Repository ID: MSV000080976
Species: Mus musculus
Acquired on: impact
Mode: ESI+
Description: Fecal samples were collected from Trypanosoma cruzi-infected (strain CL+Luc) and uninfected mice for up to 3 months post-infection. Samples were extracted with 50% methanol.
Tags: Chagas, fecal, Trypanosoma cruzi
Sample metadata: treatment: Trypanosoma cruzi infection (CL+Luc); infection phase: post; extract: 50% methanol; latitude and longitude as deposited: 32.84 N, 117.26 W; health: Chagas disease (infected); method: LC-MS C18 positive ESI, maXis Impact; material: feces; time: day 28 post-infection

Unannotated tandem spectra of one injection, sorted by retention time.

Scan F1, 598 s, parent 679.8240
117.0953 = 58
133.0899 = 29
157.1258 = 27
175.1367 = 44
233.1789 = 26
377.2178 = 26
389.2549 = 49
432.2747 = 32
447.2942 = 60
461.2934 = 30
505.3359 = 50
563.3787 = 43
609.3853 = 27
621.4199 = 50
667.4296 = 31
677.4521 = 100
677.7853 = 91
678.1199 = 88

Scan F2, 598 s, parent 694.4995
117.0956 = 34
175.1366 = 30
389.2538 = 30
396.2448 = 17
447.2953 = 38
454.2852 = 19
483.3064 = 17
505.3374 = 29
512.3278 = 17
563.3787 = 28
621.4210 = 31
653.4122 = 18
668.4523 = 26
668.7888 = 21
679.4620 = 27
692.1269 = 87
692.4596 = 100
692.7953 = 73

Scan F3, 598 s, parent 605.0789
117.0953 = 4
175.1369 = 3
373.2405 = 2
375.2381 = 3
389.2544 = 6
402.2632 = 3
409.2715 = 2
431.2824 = 3
433.2811 = 4
447.2969 = 7
460.3057 = 2
489.3252 = 3
491.3233 = 4
505.3358 = 5
549.3642 = 3
563.3812 = 4
603.4099 = 2
605.0793 = 100

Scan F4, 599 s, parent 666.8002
99.0850 = 36
115.0797 = 36
117.0952 = 85
157.1271 = 35
175.1369 = 62
389.2542 = 61
391.2336 = 41
410.2632 = 36
447.2950 = 80
449.2755 = 36
505.3371 = 63
563.3778 = 61
565.3568 = 36
621.4198 = 50
623.3993 = 37
663.4464 = 85
663.7800 = 100
664.1135 = 61

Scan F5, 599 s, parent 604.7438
117.0948 = 4
175.1362 = 2
375.2403 = 3
389.2541 = 5
402.2623 = 3
409.2707 = 2
431.2846 = 3
433.2794 = 4
438.2904 = 2
447.2968 = 6
460.3036 = 2
489.3229 = 2
491.3203 = 3
505.3385 = 5
518.3455 = 2
549.3651 = 3
563.3775 = 4
604.7446 = 100

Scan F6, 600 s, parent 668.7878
117.0954 = 8
175.1371 = 6
380.2479 = 4
381.2383 = 4
389.2534 = 8
409.2703 = 4
410.2606 = 5
438.2906 = 4
439.2826 = 6
447.2949 = 10
449.2753 = 4
468.3026 = 6
497.3239 = 5
505.3372 = 8
563.3787 = 7
621.4216 = 7
623.3998 = 4
668.7876 = 100

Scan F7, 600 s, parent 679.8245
117.0951 = 29
175.1372 = 25
233.1797 = 15
389.2534 = 28
403.2525 = 16
432.2738 = 16
447.2956 = 36
461.2935 = 18
490.3146 = 21
505.3366 = 28
519.3363 = 15
563.3789 = 26
609.3840 = 16
621.4208 = 25
667.4255 = 20
677.4508 = 83
677.7852 = 100
678.1193 = 72

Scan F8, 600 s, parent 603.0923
117.0950 = 64
175.1370 = 35
331.2128 = 30
375.2379 = 51
389.2545 = 86
402.2649 = 31
402.7656 = 29
431.2845 = 36
433.2790 = 53
438.2937 = 34
447.2950 = 100
448.2982 = 29
460.3038 = 44
489.3215 = 33
491.3205 = 57
505.3388 = 74
549.3646 = 52
563.3776 = 59

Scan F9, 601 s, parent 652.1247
99.0846 = 24
117.0952 = 58
157.1266 = 24
175.1369 = 43
389.2531 = 43
405.2497 = 26
447.2955 = 56
463.2895 = 30
505.3357 = 56
521.3315 = 24
563.3773 = 44
579.3723 = 27
621.4199 = 37
637.4147 = 30
648.7714 = 61
649.1052 = 100
649.4396 = 57
649.7765 = 29

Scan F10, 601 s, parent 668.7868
117.0952 = 9
175.1373 = 5
380.2488 = 5
381.2392 = 4
389.2537 = 10
409.2691 = 5
410.2610 = 7
438.2888 = 5
439.2812 = 7
447.2947 = 10
468.3022 = 6
497.3219 = 5
505.3367 = 8
526.3423 = 5
563.3781 = 8
621.4201 = 7
623.3997 = 5
668.7865 = 100

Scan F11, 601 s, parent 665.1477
117.0947 = 63
175.1369 = 49
389.2532 = 53
391.2328 = 29
409.2688 = 28
410.2594 = 29
439.2807 = 39
447.2956 = 73
468.3030 = 33
497.3214 = 29
505.3360 = 63
563.3788 = 51
565.3580 = 28
621.4197 = 52
623.3987 = 37
662.7739 = 100
663.1094 = 100
663.4446 = 96

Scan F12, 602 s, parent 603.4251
117.0955 = 51
175.1371 = 42
313.2022 = 38
331.2101 = 36
375.2380 = 41
380.2505 = 34
389.2534 = 100
402.2612 = 39
409.2696 = 39
431.2813 = 51
433.2791 = 82
447.2939 = 98
460.3019 = 41
489.3238 = 43
491.3199 = 70
505.3352 = 75
549.3616 = 60
563.3772 = 75

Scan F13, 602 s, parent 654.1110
117.0950 = 7
157.1253 = 4
175.1367 = 4
388.2466 = 4
389.2534 = 9
405.2474 = 4
417.2668 = 5
446.2885 = 6
447.2953 = 11
463.2900 = 4
475.3073 = 5
504.3298 = 5
505.3374 = 8
521.3306 = 4
563.3773 = 8
621.4177 = 7
637.4156 = 6
654.1109 = 100

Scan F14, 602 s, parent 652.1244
117.0952 = 77
175.1368 = 54
389.2528 = 72
405.2481 = 48
417.2683 = 37
446.2891 = 41
447.2957 = 100
463.2900 = 48
475.3098 = 36
505.3363 = 75
521.3318 = 38
563.3786 = 68
579.3729 = 45
621.4209 = 76
637.4140 = 53
648.7709 = 37
649.1057 = 55
649.4382 = 39

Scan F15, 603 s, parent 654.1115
117.0954 = 8
175.1375 = 5
388.2466 = 5
389.2532 = 8
405.2486 = 5
417.2688 = 5
438.2909 = 4
446.2882 = 7
447.2952 = 10
463.2903 = 4
475.3084 = 6
504.3296 = 5
505.3363 = 8
563.3780 = 9
579.3743 = 5
621.4194 = 8
637.4142 = 6
654.1113 = 100

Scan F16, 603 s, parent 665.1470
117.0947 = 33
175.1372 = 25
389.2534 = 30
391.2347 = 16
410.2609 = 20
438.2896 = 16
447.2949 = 41
449.2759 = 20
468.3017 = 20
497.3228 = 18
505.3363 = 33
563.3785 = 31
565.3575 = 16
621.4193 = 31
623.3983 = 16
662.7738 = 81
663.1086 = 100
663.4437 = 72

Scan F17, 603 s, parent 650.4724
117.0953 = 77
175.1368 = 59
388.2468 = 37
389.2542 = 78
405.2493 = 53
417.2672 = 46
446.2869 = 47
447.2944 = 100
463.2896 = 48
475.3102 = 47
504.3298 = 38
505.3356 = 88
521.3325 = 38
563.3784 = 73
579.3733 = 40
621.4200 = 67
637.4153 = 55
648.7702 = 53

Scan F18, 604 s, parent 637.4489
117.0950 = 73
175.1363 = 49
389.2528 = 73
419.2647 = 54
424.2741 = 42
447.2960 = 88
477.3069 = 58
505.3370 = 82
535.3467 = 45
563.3785 = 60
593.3896 = 51
621.4205 = 64
634.0943 = 73
634.4294 = 100
634.7629 = 49
634.9175 = 41
635.1699 = 56
635.4206 = 48

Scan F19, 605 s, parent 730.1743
99.0849 = 51
115.0804 = 35
117.0954 = 100
133.0901 = 51
157.1261 = 60
175.1370 = 79
233.1788 = 46
349.1861 = 34
389.2489 = 42
447.2915 = 73
505.3310 = 73
563.3737 = 62
621.4153 = 59
679.4600 = 61
726.4846 = 65
726.8187 = 96
727.1541 = 91
727.4872 = 72

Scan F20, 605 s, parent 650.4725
117.0955 = 82
175.1369 = 58
389.2538 = 88
405.2490 = 52
417.2679 = 49
446.2879 = 60
447.2961 = 100
463.2902 = 56
475.3105 = 51
504.3288 = 50
505.3366 = 98
563.3783 = 83
579.3719 = 47
621.4188 = 71
637.4150 = 65
648.0982 = 55
648.4346 = 68
648.7701 = 70

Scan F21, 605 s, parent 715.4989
99.0849 = 24
115.0793 = 22
117.0955 = 55
133.0896 = 23
157.1262 = 26
175.1367 = 54
233.1776 = 27
389.2527 = 20
447.2949 = 31
505.3365 = 25
563.3761 = 23
621.4218 = 21
679.4603 = 23
711.8068 = 22
712.1438 = 81
712.4777 = 100
712.8120 = 59
713.1486 = 26

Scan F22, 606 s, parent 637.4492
117.0954 = 78
175.1368 = 49
361.2217 = 39
389.2532 = 81
419.2640 = 62
424.2764 = 44
447.2959 = 100
453.2958 = 43
477.3071 = 55
482.3171 = 38
505.3376 = 80
535.3475 = 43
563.3803 = 61
593.3904 = 57
621.4189 = 72
634.4298 = 41
635.1681 = 40
635.4214 = 34

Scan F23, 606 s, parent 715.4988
87.0487 = 27
99.0847 = 34
117.0952 = 81
133.0907 = 35
157.1266 = 37
175.1369 = 64
233.1786 = 36
389.2538 = 35
447.2956 = 43
505.3367 = 44
563.3780 = 34
621.4197 = 41
679.4604 = 41
711.4562 = 28
711.8042 = 43
712.1436 = 90
712.4793 = 100
712.8129 = 57

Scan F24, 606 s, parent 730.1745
99.0850 = 37
117.0951 = 100
133.0897 = 34
157.1261 = 34
175.1374 = 69
233.1774 = 37
349.1857 = 33
389.2484 = 45
447.2921 = 63
505.3320 = 70
563.3735 = 56
621.4171 = 55
639.3950 = 31
679.4583 = 51
726.4849 = 61
726.8166 = 83
727.1545 = 57
727.4874 = 42

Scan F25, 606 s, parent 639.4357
117.0952 = 6
361.2222 = 4
366.2341 = 4
389.2537 = 8
395.2552 = 5
409.2704 = 5
419.2634 = 5
424.2757 = 6
447.2960 = 10
453.2964 = 6
477.3057 = 5
482.3165 = 5
505.3375 = 8
535.3474 = 4
563.3787 = 7
593.3903 = 5
621.4199 = 7
639.4360 = 100

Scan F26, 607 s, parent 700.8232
99.0843 = 19
115.0795 = 18
117.0953 = 40
133.0901 = 19
157.1276 = 23
175.1371 = 39
233.1778 = 18
389.2520 = 21
447.2950 = 25
477.3080 = 17
505.3362 = 21
563.3801 = 24
621.4199 = 19
679.4644 = 18
697.4692 = 86
697.8040 = 100
698.1401 = 60
698.4730 = 36

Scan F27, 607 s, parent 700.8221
87.0482 = 22
99.0848 = 34
115.0789 = 27
117.0951 = 64
133.0897 = 26
157.1263 = 32
175.1367 = 45
389.2524 = 28
447.2938 = 38
505.3365 = 40
563.3785 = 26
621.4202 = 33
667.4270 = 25
679.4606 = 31
697.4675 = 83
697.8026 = 100
698.1376 = 57
698.4693 = 41

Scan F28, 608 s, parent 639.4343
117.0950 = 7
175.1365 = 4
361.2229 = 4
389.2522 = 8
395.2542 = 4
409.2693 = 5
419.2642 = 6
424.2751 = 6
447.2950 = 10
453.2961 = 6
477.3068 = 5
482.3162 = 5
505.3363 = 8
535.3452 = 5
563.3784 = 7
593.3872 = 5
621.4179 = 8
639.4353 = 100

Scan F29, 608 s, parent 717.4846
117.0951 = 7
133.0896 = 4
175.1369 = 5
389.2532 = 6
396.2444 = 4
425.2642 = 5
438.2907 = 4
447.2940 = 9
454.2855 = 7
483.3069 = 5
505.3347 = 8
512.3263 = 5
541.3482 = 4
563.3770 = 7
621.4172 = 7
679.4620 = 6
711.4512 = 4
717.4846 = 100

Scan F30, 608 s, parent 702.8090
117.0951 = 8
133.0900 = 4
175.1365 = 4
389.2532 = 6
403.2526 = 5
409.2704 = 4
432.2729 = 5
438.2898 = 4
447.2943 = 7
461.2943 = 5
490.3153 = 5
505.3341 = 6
519.3329 = 5
563.3778 = 6
621.4199 = 6
667.4257 = 4
679.4633 = 6
702.8092 = 100

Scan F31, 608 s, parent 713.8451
117.0947 = 50
133.0903 = 23
175.1370 = 38
233.1786 = 23
389.2531 = 34
425.2653 = 22
447.2957 = 42
454.2856 = 22
505.3351 = 34
512.3264 = 21
563.3776 = 33
621.4186 = 32
679.4604 = 35
687.7988 = 23
688.1345 = 24
711.4690 = 89
711.8068 = 100
712.1415 = 75

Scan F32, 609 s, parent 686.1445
115.0786 = 15
117.0947 = 43
157.1256 = 15
175.1364 = 24
389.2507 = 18
419.2637 = 14
447.2946 = 22
505.3333 = 19
563.3774 = 19
593.3873 = 14
621.4177 = 19
651.4272 = 15
679.4583 = 17
681.4416 = 13
682.7927 = 67
683.1262 = 100
683.4586 = 62
683.7941 = 30

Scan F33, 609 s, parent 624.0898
117.0948 = 5
175.1362 = 3
375.2372 = 4
380.2473 = 3
389.2531 = 5
402.2611 = 4
431.2821 = 4
433.2787 = 5
447.2925 = 6
460.3024 = 3
489.3216 = 3
491.3192 = 4
505.3336 = 6
549.3608 = 4
563.3741 = 4
607.4016 = 5
621.4164 = 5
624.0895 = 100

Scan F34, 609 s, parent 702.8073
117.0948 = 8
175.1367 = 5
374.2291 = 4
389.2532 = 6
403.2506 = 5
409.2675 = 4
432.2714 = 5
438.2900 = 4
447.2944 = 8
461.2924 = 6
490.3131 = 4
505.3334 = 7
519.3337 = 5
563.3765 = 5
621.4190 = 6
667.4218 = 4
679.4592 = 6
702.8067 = 100

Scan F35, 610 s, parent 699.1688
117.0948 = 57
175.1364 = 44
233.1785 = 24
389.2520 = 37
403.2504 = 27
432.2715 = 30
447.2940 = 45
461.2927 = 24
490.3130 = 30
505.3351 = 39
519.3347 = 24
563.3770 = 33
621.4172 = 37
667.4222 = 27
679.4586 = 38
696.7955 = 84
697.1296 = 100
697.4655 = 97

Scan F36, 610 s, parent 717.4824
117.0946 = 9
157.1257 = 5
175.1363 = 7
389.2518 = 7
396.2431 = 5
409.2686 = 5
425.2630 = 5
447.2945 = 10
454.2856 = 5
483.3069 = 6
505.3351 = 8
512.3256 = 6
541.3453 = 5
563.3765 = 8
621.4171 = 7
679.4591 = 7
711.4502 = 5
717.4838 = 100

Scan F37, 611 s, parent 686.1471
115.0795 = 36
117.0950 = 87
157.1265 = 34
175.1365 = 66
233.1782 = 38
389.2525 = 45
410.2586 = 32
447.2947 = 73
505.3350 = 57
563.3773 = 50
621.4199 = 59
623.4025 = 34
679.4615 = 52
681.4413 = 47
682.4517 = 38
682.7928 = 78
683.1264 = 100
683.4604 = 69

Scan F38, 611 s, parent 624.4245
117.0952 = 4
175.1369 = 3
375.2386 = 3
389.2536 = 4
402.2623 = 3
431.2827 = 3
433.2806 = 4
438.2910 = 2
447.2951 = 6
460.3041 = 3
489.3230 = 3
491.3205 = 3
505.3349 = 4
549.3619 = 3
563.3770 = 4
607.4048 = 4
621.4212 = 5
624.4254 = 100

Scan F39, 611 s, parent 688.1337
117.0950 = 8
157.1256 = 4
175.1370 = 5
389.2532 = 7
410.2600 = 4
438.2903 = 4
439.2809 = 6
447.2946 = 8
468.3018 = 6
497.3232 = 5
505.3358 = 7
526.3440 = 5
563.3771 = 7
621.4193 = 6
623.4004 = 4
679.4605 = 6
681.4427 = 5
688.1338 = 100

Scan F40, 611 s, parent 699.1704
117.0950 = 39
175.1365 = 34
389.2536 = 31
409.2700 = 20
432.2726 = 21
447.2937 = 39
461.2939 = 25
490.3139 = 23
505.3360 = 34
519.3334 = 22
563.3773 = 28
621.4185 = 33
667.4227 = 21
673.1229 = 21
679.4604 = 32
696.7963 = 93
697.1301 = 100
697.4659 = 80

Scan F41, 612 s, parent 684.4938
117.0952 = 67
175.1370 = 49
233.1781 = 31
389.2544 = 46
391.2315 = 34
410.2617 = 34
439.2827 = 33
447.2945 = 68
468.3013 = 42
497.3225 = 37
505.3359 = 53
563.3766 = 48
621.4190 = 45
679.4611 = 54
681.4413 = 43
682.1215 = 81
682.4542 = 100
682.7933 = 100

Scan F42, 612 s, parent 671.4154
115.0696 = 21
117.0857 = 52
157.1129 = 21
175.1226 = 39
389.2198 = 34
405.2133 = 25
446.2502 = 21
447.2585 = 44
475.2694 = 22
505.2945 = 38
563.3318 = 35
579.3252 = 23
621.3672 = 37
637.3610 = 27
668.0616 = 61
668.3959 = 100
668.7325 = 54
669.0647 = 30

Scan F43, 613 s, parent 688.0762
117.0853 = 7
175.1224 = 5
389.2212 = 6
409.2328 = 5
410.2277 = 5
438.2531 = 5
439.2454 = 6
447.2575 = 9
467.2709 = 4
468.2629 = 6
497.2817 = 6
505.2931 = 8
526.2998 = 5
563.3313 = 7
621.3666 = 7
679.4043 = 7
681.3857 = 5
688.0768 = 100

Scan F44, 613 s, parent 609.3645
117.0853 = 3
175.1222 = 3
313.1750 = 3
331.1852 = 3
371.2126 = 2
380.2182 = 3
389.2206 = 7
409.2365 = 4
438.2538 = 4
447.2575 = 9
448.2613 = 2
467.2721 = 4
467.7744 = 2
496.2913 = 3
505.2938 = 7
563.3304 = 7
564.3326 = 2
609.3644 = 100

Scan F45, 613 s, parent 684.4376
117.0853 = 47
157.1127 = 26
175.1222 = 38
389.2210 = 44
391.2009 = 24
410.2247 = 28
439.2442 = 31
447.2574 = 55
468.2638 = 34
497.2818 = 25
505.2946 = 45
563.3306 = 39
621.3680 = 39
679.4052 = 45
681.3854 = 33
682.0634 = 76
682.3962 = 100
682.7343 = 74

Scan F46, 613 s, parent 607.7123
117.0852 = 43
175.1220 = 28
313.1756 = 26
331.1852 = 27
371.2117 = 27
380.2156 = 37
389.2206 = 80
409.2345 = 38
438.2544 = 47
447.2580 = 100
448.2622 = 27
467.2706 = 47
496.2905 = 30
505.2937 = 85
506.2979 = 27
563.3308 = 71
604.6940 = 35
605.0280 = 33

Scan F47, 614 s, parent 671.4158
117.0854 = 92
175.1223 = 66
389.2209 = 76
405.2141 = 56
409.2370 = 39
417.2318 = 39
446.2509 = 46
447.2573 = 100
463.2504 = 57
475.2694 = 53
505.2944 = 77
521.2886 = 44
563.3294 = 75
579.3254 = 42
621.3677 = 71
637.3627 = 50
668.0637 = 66
668.3972 = 73

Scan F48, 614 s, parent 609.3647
117.0854 = 4
175.1225 = 3
313.1759 = 2
331.1852 = 2
351.1987 = 2
380.2176 = 3
389.2213 = 6
409.2352 = 4
438.2546 = 4
438.7555 = 2
447.2579 = 9
448.2617 = 2
467.2721 = 3
467.7738 = 2
496.2904 = 3
505.2948 = 7
563.3309 = 6
609.3652 = 100

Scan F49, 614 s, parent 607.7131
117.0855 = 45
175.1225 = 34
313.1763 = 27
331.1843 = 28
371.2105 = 25
380.2176 = 38
389.2215 = 82
409.2355 = 41
409.7383 = 23
438.2540 = 42
438.7560 = 25
447.2570 = 100
448.2626 = 23
467.2736 = 33
496.2914 = 30
505.2942 = 87
563.3302 = 69
564.3347 = 27

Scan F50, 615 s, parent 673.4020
117.0856 = 7
175.1230 = 4
388.2148 = 5
389.2214 = 7
405.2155 = 4
409.2376 = 4
417.2336 = 5
438.2547 = 5
446.2504 = 6
447.2575 = 9
463.2522 = 4
475.2693 = 6
504.2876 = 5
505.2927 = 8
563.3322 = 7
621.3676 = 7
637.3636 = 4
673.4031 = 100

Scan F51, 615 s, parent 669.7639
117.0857 = 75
175.1221 = 69
389.2201 = 72
405.2155 = 53
409.2360 = 42
417.2318 = 55
438.2555 = 41
446.2504 = 47
447.2574 = 100
463.2525 = 44
475.2690 = 48
505.2952 = 74
563.3312 = 61
579.3265 = 41
621.3692 = 71
637.3625 = 50
667.7251 = 43
668.0617 = 64

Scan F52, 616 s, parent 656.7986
117.0955 = 61
175.1374 = 37
361.2237 = 33
389.2558 = 49
419.2668 = 45
424.2764 = 32
447.2970 = 77
477.3075 = 50
505.3372 = 62
535.3487 = 43
563.3810 = 46
593.3914 = 37
621.4238 = 52
651.4332 = 48
653.4435 = 69
653.7792 = 100
654.1116 = 56
654.4484 = 35

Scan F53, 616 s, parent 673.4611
117.0952 = 7
175.1376 = 5
380.2512 = 4
388.2475 = 4
389.2541 = 8
405.2497 = 5
409.2712 = 5
417.2688 = 5
438.2924 = 5
446.2902 = 6
447.2967 = 10
475.3098 = 6
504.3306 = 5
505.3386 = 8
563.3798 = 7
621.4222 = 7
637.4163 = 5
673.4615 = 100

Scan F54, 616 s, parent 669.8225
117.0956 = 92
175.1374 = 72
389.2546 = 86
405.2496 = 55
417.2684 = 59
438.2926 = 56
446.2901 = 59
447.2967 = 100
463.2910 = 59
475.3114 = 52
505.3384 = 97
563.3808 = 78
579.3769 = 50
621.4217 = 80
637.4171 = 65
667.4508 = 69
667.7819 = 72
668.1193 = 77

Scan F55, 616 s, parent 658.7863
117.0955 = 6
175.1370 = 5
389.2547 = 7
395.2567 = 5
409.2720 = 5
419.2661 = 7
424.2767 = 6
438.2916 = 5
447.2971 = 10
453.2982 = 7
477.3068 = 5
482.3189 = 5
505.3377 = 8
563.3805 = 7
593.3927 = 5
621.4224 = 7
651.4340 = 6
658.7855 = 100

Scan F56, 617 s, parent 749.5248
117.0957 = 96
133.0905 = 44
157.1273 = 57
175.1373 = 92
233.1794 = 45
349.1866 = 37
389.2527 = 60
447.2916 = 74
505.3340 = 75
563.3771 = 67
621.4213 = 53
679.4627 = 61
697.4370 = 35
737.5034 = 51
745.8314 = 61
746.1678 = 83
746.5036 = 100
746.8397 = 62

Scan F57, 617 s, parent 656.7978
117.0959 = 85
175.1375 = 58
361.2237 = 43
389.2540 = 79
395.2564 = 44
419.2647 = 68
424.2762 = 53
447.2959 = 100
453.2971 = 51
477.3068 = 61
482.3178 = 50
505.3387 = 90
535.3495 = 51
563.3801 = 73
593.3915 = 56
621.4218 = 77
651.4309 = 72
653.7792 = 52

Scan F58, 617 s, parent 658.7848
117.0957 = 6
389.2537 = 7
395.2547 = 6
409.2704 = 5
419.2638 = 6
424.2772 = 6
447.2962 = 9
453.2973 = 6
477.3079 = 5
482.3189 = 6
505.3366 = 8
511.3383 = 4
535.3484 = 5
563.3803 = 6
593.3896 = 4
621.4211 = 7
651.4320 = 6
658.7848 = 100

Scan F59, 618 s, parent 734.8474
99.0845 = 34
117.0954 = 77
133.0905 = 43
157.1266 = 40
175.1373 = 71
177.1178 = 28
233.1786 = 35
389.2544 = 32
447.2983 = 44
505.3393 = 33
563.3778 = 34
621.4203 = 37
679.4626 = 35
731.1580 = 49
731.4926 = 93
731.8276 = 100
732.1617 = 57
732.4974 = 32

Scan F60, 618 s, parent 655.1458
117.0954 = 81
175.1374 = 49
389.2546 = 90
395.2561 = 53
409.2707 = 51
419.2652 = 74
424.2770 = 64
447.2962 = 100
453.2979 = 68
477.3057 = 52
482.3195 = 50
505.3371 = 92
535.3497 = 62
563.3799 = 77
593.3906 = 59
621.4215 = 85
651.4304 = 80
653.4442 = 59

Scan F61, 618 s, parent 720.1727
99.0848 = 19
115.0796 = 14
117.0953 = 37
157.1263 = 18
175.1373 = 23
233.1791 = 17
389.2554 = 14
447.2968 = 20
477.3062 = 13
505.3367 = 15
563.3790 = 15
621.4211 = 17
679.4639 = 15
716.4792 = 16
716.8188 = 72
717.1533 = 100
717.4888 = 63
717.8198 = 31

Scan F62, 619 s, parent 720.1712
99.0847 = 27
115.0788 = 25
117.0954 = 56
133.0901 = 19
157.1266 = 23
175.1368 = 34
233.1784 = 26
389.2527 = 25
447.2953 = 30
505.3362 = 27
563.3760 = 23
621.4207 = 22
679.4613 = 25
716.4789 = 22
716.8167 = 85
717.1507 = 100
717.4866 = 62
717.8175 = 27

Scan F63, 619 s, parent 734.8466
99.0850 = 47
115.0797 = 39
117.0952 = 100
133.0902 = 39
157.1264 = 48
175.1373 = 81
233.1778 = 60
389.2550 = 39
447.2963 = 64
505.3358 = 58
563.3762 = 48
621.4204 = 63
679.4620 = 64
711.4525 = 39
731.1542 = 60
731.4910 = 99
731.8260 = 97
732.1617 = 45

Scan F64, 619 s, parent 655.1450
117.0952 = 74
175.1367 = 65
389.2535 = 77
395.2547 = 54
419.2645 = 67
424.2750 = 57
438.2923 = 51
447.2950 = 100
453.2956 = 63
477.3048 = 58
482.3182 = 56
505.3373 = 88
535.3481 = 55
563.3760 = 68
593.3874 = 55
621.4218 = 75
651.4302 = 75
653.4400 = 55

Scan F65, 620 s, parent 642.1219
117.0950 = 49
175.1371 = 43
389.2541 = 47
402.2626 = 36
431.2827 = 34
433.2794 = 51
447.2956 = 76
491.3204 = 43
505.3364 = 62
549.3630 = 40
563.3772 = 47
607.4052 = 42
621.4212 = 61
638.6725 = 37
638.7687 = 68
638.9223 = 39
639.1014 = 100
639.4363 = 58

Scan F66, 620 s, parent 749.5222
99.0849 = 48
117.0952 = 100
133.0904 = 41
157.1268 = 46
175.1374 = 69
233.1791 = 42
349.1858 = 34
389.2500 = 59
447.2918 = 83
505.3325 = 73
563.3725 = 83
621.4161 = 75
679.4600 = 65
697.4404 = 34
737.4996 = 55
745.8316 = 60
746.1636 = 82
746.5017 = 54

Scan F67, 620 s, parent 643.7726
117.0949 = 4
375.2381 = 4
389.2542 = 5
402.2632 = 3
409.2686 = 3
431.2818 = 4
433.2789 = 4
438.2910 = 3
447.2946 = 7
460.3022 = 3
489.3235 = 3
491.3192 = 4
505.3366 = 5
549.3615 = 3
563.3785 = 4
607.4062 = 4
621.4201 = 5
643.7731 = 100

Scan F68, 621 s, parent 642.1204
117.0950 = 79
175.1371 = 61
375.2384 = 60
389.2526 = 77
431.2808 = 53
433.2795 = 81
447.2959 = 100
460.3032 = 54
491.3208 = 74
505.3370 = 93
549.3616 = 64
563.3792 = 75
607.4052 = 71
621.4195 = 91
638.6708 = 48
638.7661 = 50
639.1012 = 82
639.4340 = 51

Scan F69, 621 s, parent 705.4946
99.0845 = 13
117.0951 = 34
157.1259 = 16
175.1375 = 26
233.1779 = 14
389.2544 = 15
447.2954 = 21
468.3029 = 14
505.3359 = 21
563.3771 = 16
621.4170 = 15
679.4619 = 19
681.4419 = 14
702.1402 = 65
702.4747 = 100
702.8107 = 65
703.1453 = 34
703.4778 = 15

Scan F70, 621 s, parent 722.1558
117.0949 = 7
157.1262 = 4
175.1362 = 6
389.2539 = 5
409.2696 = 4
432.2734 = 4
438.2900 = 4
447.2953 = 7
461.2940 = 6
467.3111 = 4
490.3139 = 5
505.3358 = 6
519.3356 = 4
548.3554 = 4
563.3779 = 5
621.4200 = 6
679.4608 = 6
722.1574 = 100

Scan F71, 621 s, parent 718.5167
117.0953 = 56
157.1262 = 26
175.1370 = 45
380.2489 = 26
389.2541 = 35
432.2716 = 33
438.2903 = 27
447.2944 = 48
461.2945 = 36
490.3138 = 33
505.3365 = 43
563.3781 = 38
621.4197 = 36
667.4259 = 26
679.4619 = 35
716.1444 = 81
716.4786 = 97
716.8142 = 100

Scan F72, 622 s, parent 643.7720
117.0951 = 4
375.2370 = 3
389.2522 = 6
402.2600 = 3
409.2706 = 3
431.2824 = 4
433.2784 = 4
438.2903 = 3
447.2947 = 6
460.3040 = 3
489.3229 = 3
491.3214 = 4
505.3366 = 5
549.3607 = 3
563.3776 = 5
607.4041 = 4
621.4198 = 5
643.7723 = 100

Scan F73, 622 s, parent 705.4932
117.0950 = 55
157.1259 = 31
175.1365 = 44
233.1771 = 27
389.2537 = 32
439.2803 = 26
447.2950 = 44
468.3013 = 30
497.3227 = 26
505.3351 = 42
563.3770 = 41
621.4177 = 38
679.4604 = 41
681.4419 = 28
702.1380 = 63
702.4721 = 100
702.8082 = 51
703.1441 = 25

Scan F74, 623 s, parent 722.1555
117.0946 = 7
175.1363 = 5
389.2528 = 6
403.2495 = 5
409.2692 = 5
432.2721 = 6
438.2896 = 4
447.2939 = 8
461.2933 = 6
490.3138 = 6
505.3367 = 6
519.3348 = 5
548.3552 = 4
563.3793 = 6
621.4194 = 6
667.4246 = 4
679.4592 = 7
722.1567 = 100
